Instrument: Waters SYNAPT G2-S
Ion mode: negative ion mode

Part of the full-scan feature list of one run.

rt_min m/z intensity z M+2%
5.82 421.112 5.7e2 - -
5.82 190.928 4.8e2 - -
5.82 337.128 3.0e2 - -
5.90 289.066 1.7e3 - -
5.90 391.160 1.1e3 - -
5.90 413.142 1.0e3 - -
5.90 375.070 7.1e2 - -
5.90 215.129 6.7e2 - -
5.90 467.152 4.0e2 - -
5.90 493.169 3.8e2 - -
5.95 353.087 1.3e3 - -
5.95 285.134 1.3e3 - -
5.95 199.134 9.5e2 - -
5.95 449.236 9.0e2 - -
5.95 311.059 4.8e2 - -
6.03 283.165 1.7e3 - -
6.03 531.279 1.6e3 - -
6.03 237.112 1.4e3 - -
6.03 433.113 1.0e3 - -
6.09 375.201 1.7e3 - -
6.09 453.137 1.5e3 - -
6.09 447.127 1.2e3 - -
6.09 336.147 1.1e3 - -
6.09 363.201 9.7e2 - -
6.09 423.127 9.4e2 - -
6.09 217.087 8.0e2 - -
6.09 493.206 7.5e2 - -
6.09 407.132 4.9e2 - -
6.09 203.071 4.5e2 - -
6.09 255.124 3.8e2 - -
6.17 369.063 1.7e3 - -
6.17 547.219 1.5e3 - -
6.17 409.185 1.4e3 - -
6.17 284.150 1.3e3 - -
6.17 344.152 1.3e3 - -
6.17 479.152 1.2e3 - -
6.17 343.119 1.0e3 - -
6.17 279.122 9.1e2 - -
6.17 259.097 7.7e2 - -
6.17 263.091 5.3e2 - -
6.17 297.133 4.7e2 - -
6.23 519.242 1.7e3 - -
6.23 399.163 1.5e3 - -
6.23 477.137 1.3e3 - -
6.23 463.216 1.2e3 - -
6.23 473.200 1.0e3 - -
6.23 245.081 9.7e2 - -
6.23 343.174 7.5e2 - -
6.23 358.168 7.4e2 - -
6.23 515.151 6.7e2 - -
6.23 519.148 5.7e2 - -
6.23 245.066 5.5e2 - -
6.23 283.155 3.5e2 - -
6.29 451.122 1.8e3 - -
6.29 359.134 1.6e3 - -
6.29 457.166 1.4e3 - -
6.29 289.106 1.3e3 - -
6.29 447.186 1.1e3 - -
6.29 309.134 1.1e3 - -
6.29 257.139 1.1e3 - -
6.29 228.009 1.1e3 - -
6.29 293.150 8.8e2 - -
6.29 292.122 5.2e2 - -
6.37 362.161 1.2e3 - -
6.37 487.216 1.2e3 - -
6.37 423.164 1.1e3 - -
6.37 547.273 7.2e2 - -
6.43 307.117 1.7e3 - -
6.43 414.184 1.6e3 - -
6.43 525.231 1.6e3 - -
6.43 489.231 1.6e3 - -
6.43 348.184 1.5e3 - -
6.43 357.190 1.5e3 - -
6.43 285.170 1.3e3 - -
6.43 521.236 1.3e3 - -
6.43 360.183 1.2e3 - -
6.43 295.154 1.1e3 - -
6.43 402.185 1.0e3 - -
6.43 489.141 9.5e2 - -
6.43 359.205 9.4e2 - -
6.43 367.101 9.1e2 - -
6.43 390.195 6.9e2 - -
6.43 399.199 5.9e2 - -
6.51 255.159 1.8e3 - -
6.51 293.138 1.6e3 - -
6.51 347.185 1.6e3 - -
6.51 531.277 1.5e3 - -
6.51 453.153 1.4e3 - -
6.51 311.147 1.2e3 - -
6.51 463.193 1.2e3 - -
6.51 345.190 9.5e2 - -
6.51 459.185 6.9e2 - -
6.57 373.185 1.7e3 - -
6.57 327.216 1.5e3 - -
6.57 449.274 1.4e3 - -
6.57 545.261 1.2e3 - -
6.57 425.217 1.1e3 - -
6.57 247.095 1.1e3 - -
6.57 321.133 8.2e2 - -
6.57 281.174 6.8e2 - -
